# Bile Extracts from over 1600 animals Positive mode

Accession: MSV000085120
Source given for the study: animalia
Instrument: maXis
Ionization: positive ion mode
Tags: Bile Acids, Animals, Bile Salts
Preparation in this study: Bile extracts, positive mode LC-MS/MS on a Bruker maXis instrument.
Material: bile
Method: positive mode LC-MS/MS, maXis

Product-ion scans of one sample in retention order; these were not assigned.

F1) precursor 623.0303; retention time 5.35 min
540.008 100
623.031 82
477.990 46
558.017 39
393.969 25
475.991 21
455.987 21
413.973 19
415.971 16
331.951 13
541.008 13
289.944 11
351.963 7
457.986 7
290.924 6
395.963 6
559.018 5
291.937 5
311.945 5
245.939 5
373.967 5
329.960 5

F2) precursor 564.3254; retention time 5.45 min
148.005 100
528.311 75
529.305 21
142.936 19
561.283 18
546.318 9
562.280 9
530.300 8
441.327 6
403.299 6
528.207 5
544.283 4
526.297 4

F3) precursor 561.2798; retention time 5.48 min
142.940 100
561.281 24
148.007 16
441.332 15
528.311 14
442.340 7
526.278 4

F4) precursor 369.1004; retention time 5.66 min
297.083 100
279.075 56
369.105 15
298.092 15
280.070 8
278.970 8
188.095 7
259.071 7
282.985 6
291.004 6

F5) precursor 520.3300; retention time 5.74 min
184.075 100
395.294 17
104.105 11
269.191 10
185.077 9
250.108 7
126.012 6
148.004 6
124.996 6
227.145 5
187.142 5
133.094 4
297.213 4
213.162 4
147.078 4
161.096 4

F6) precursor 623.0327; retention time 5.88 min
540.005 100
623.031 91
477.985 45
558.021 33
393.971 24
475.995 23
455.985 20
413.975 16
415.973 15
331.956 14
541.010 14
539.913 9
351.961 8
269.938 8
457.986 8
559.028 7
333.946 6
373.967 6
289.944 6
391.974 5
288.930 5
291.939 5

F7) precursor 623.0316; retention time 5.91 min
540.004 100
623.028 82
477.990 33
558.015 29
475.996 18
415.976 17
393.975 16
455.988 15
413.974 13
331.952 12
541.013 10
351.964 10
457.988 8
289.942 7
333.953 6
559.018 6
329.959 5
290.921 5
478.990 5
287.953 5
245.936 5
395.964 5

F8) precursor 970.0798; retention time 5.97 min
349.060 100
644.001 27
350.060 17
645.009 5
368.088 4

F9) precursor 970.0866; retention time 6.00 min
349.059 100
350.059 28
644.016 22
367.067 7
351.071 6
645.004 4

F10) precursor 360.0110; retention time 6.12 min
358.368 100
340.352 12

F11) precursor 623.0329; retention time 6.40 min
540.003 100
623.028 95
558.013 41
477.991 37
393.972 36
475.990 27
455.988 23
415.975 19
331.954 18
413.976 15
351.958 11
541.010 11
269.932 11
353.948 8
329.959 8
457.985 8
289.943 7
539.896 7
287.947 6
291.939 5
494.007 5
267.939 5

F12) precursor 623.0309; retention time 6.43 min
623.031 100
540.003 95
477.986 52
558.017 33
393.970 25
475.996 23
415.973 21
455.990 20
413.974 19
541.016 12
351.952 11
331.957 11
289.944 10
291.940 8
540.970 6
125.992 6
411.978 6
373.968 6
354.939 5
352.953 5
353.957 5
477.907 5

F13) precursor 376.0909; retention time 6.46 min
279.073 100
297.088 48
279.023 14
297.055 12
280.079 10
264.056 10
236.062 9
299.092 7
373.211 5

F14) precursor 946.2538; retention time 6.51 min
325.232 100
644.016 60
326.232 27
226.955 8
645.012 8
644.981 4

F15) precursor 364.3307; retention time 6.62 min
364.333 100
336.339 11
139.074 9
294.308 7
350.296 6
170.155 6
183.079 6

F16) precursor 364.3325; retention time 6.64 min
364.330 100
139.078 11
294.307 11
140.081 7
126.066 7
98.103 5
303.224 4

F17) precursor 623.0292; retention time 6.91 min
540.008 100
623.032 77
477.989 35
558.015 33
393.971 23
475.995 22
455.985 22
413.973 19
415.969 12
331.951 11
539.910 10
353.957 7
478.976 7
541.015 7
395.968 7
457.975 7
289.942 6
269.936 6
351.957 6
540.985 6
329.953 6
204.980 6

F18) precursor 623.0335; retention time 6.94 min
540.005 100
623.033 87
477.990 43
558.023 33
475.993 26
393.969 26
455.986 24
331.953 16
415.974 16
413.975 13
541.003 13
351.956 9
457.974 9
290.927 9
289.947 9
329.956 8
353.954 8
373.967 7
478.999 6
311.948 6
476.996 6
395.963 5

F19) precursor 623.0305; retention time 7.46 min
540.006 100
623.029 88
477.984 38
558.007 26
475.997 24
393.965 22
415.978 21
331.954 20
413.984 15
455.987 15
541.004 14
289.943 10
351.957 9
353.947 9
539.891 8
457.987 7
329.958 7
352.955 7
204.972 6
269.936 6
125.993 6
333.942 6

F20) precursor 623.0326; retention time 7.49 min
623.033 100
540.004 91
477.989 45
558.017 31
455.989 25
475.996 24
415.974 23
393.967 22
413.977 18
351.971 14
541.009 12
457.976 9
289.943 9
331.948 8
539.912 8
395.965 7
478.956 7
290.926 6
310.995 6
414.937 6
353.946 6
559.038 6

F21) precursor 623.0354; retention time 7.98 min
540.003 100
623.029 81
477.985 48
475.994 33
455.980 28
331.949 27
558.013 27
393.972 26
415.969 21
413.977 21
289.942 16
351.964 16
287.945 13
541.001 11
267.931 10
291.934 9
457.990 9
477.921 9
371.959 8
373.972 7
329.952 7
353.951 7

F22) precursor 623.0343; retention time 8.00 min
540.005 100
623.030 75
558.018 33
477.985 31
393.966 29
475.992 23
415.975 18
331.954 18
455.993 16
413.980 15
333.955 11
457.990 11
351.963 10
311.948 10
541.011 9
291.938 9
287.947 8
289.941 8
329.958 8
352.950 7
125.996 7
247.935 6

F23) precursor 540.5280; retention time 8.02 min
256.262 100
311.292 69
200.954 51
284.290 26
257.258 22
312.294 20
540.535 19
283.266 15
285.300 8
274.279 7
274.248 6
202.990 6
135.007 5
299.297 5

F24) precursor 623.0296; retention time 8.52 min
540.007 100
623.029 85
477.987 43
558.016 34
393.965 26
475.988 25
331.957 23
455.985 23
415.973 20
413.966 17
226.952 15
457.975 12
351.970 11
200.948 10
158.965 10
289.939 10
292.920 9
333.941 9
309.946 9
541.012 9
290.929 7
557.958 7

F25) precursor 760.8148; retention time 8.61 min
184.072 100
226.955 28
216.924 14
200.948 12
352.904 10
352.867 7
218.926 6
185.079 6
135.003 5

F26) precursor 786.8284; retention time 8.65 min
184.075 100
310.926 14
200.955 12
174.954 10
158.969 9
378.909 9
146.985 6
244.978 6
135.001 6
242.930 6
446.864 6
378.823 5
185.083 5
336.918 4
514.900 4

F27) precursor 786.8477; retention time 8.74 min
184.075 100
310.927 17
378.909 16
200.957 15
242.944 13
146.982 12
242.922 8
185.077 8
446.816 8
158.962 7
174.956 7
320.867 6
514.905 6
226.943 6
243.947 6
216.922 5
184.021 5
605.547 4

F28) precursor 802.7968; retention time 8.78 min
184.075 100
226.953 41
200.955 21
158.966 19
190.923 16
336.925 14
270.981 12
362.947 8
185.076 7
404.912 7
362.857 7
394.877 7
362.907 7
326.896 7
396.880 6
430.908 6
310.919 6
216.923 6
462.868 6
446.795 6
598.897 6
378.904 6

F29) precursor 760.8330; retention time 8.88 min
184.075 100
226.949 64
216.921 43
158.966 26
200.954 25
185.077 14
218.921 14
226.906 12
135.000 11
352.881 11
420.870 11
310.931 9
294.939 8
174.949 7
284.896 7
354.865 7
421.904 7
227.954 6
354.899 5
216.879 5
336.924 5
285.923 5

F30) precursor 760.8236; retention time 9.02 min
226.950 100
184.072 47
158.965 43
216.924 39
352.897 17
200.957 14
294.935 13
218.928 11
135.009 10
420.879 9
228.948 8
370.890 7
336.924 7
226.900 7
286.972 6
352.800 6
200.917 6
506.283 6
362.921 6
286.892 6
128.959 5
200.938 5
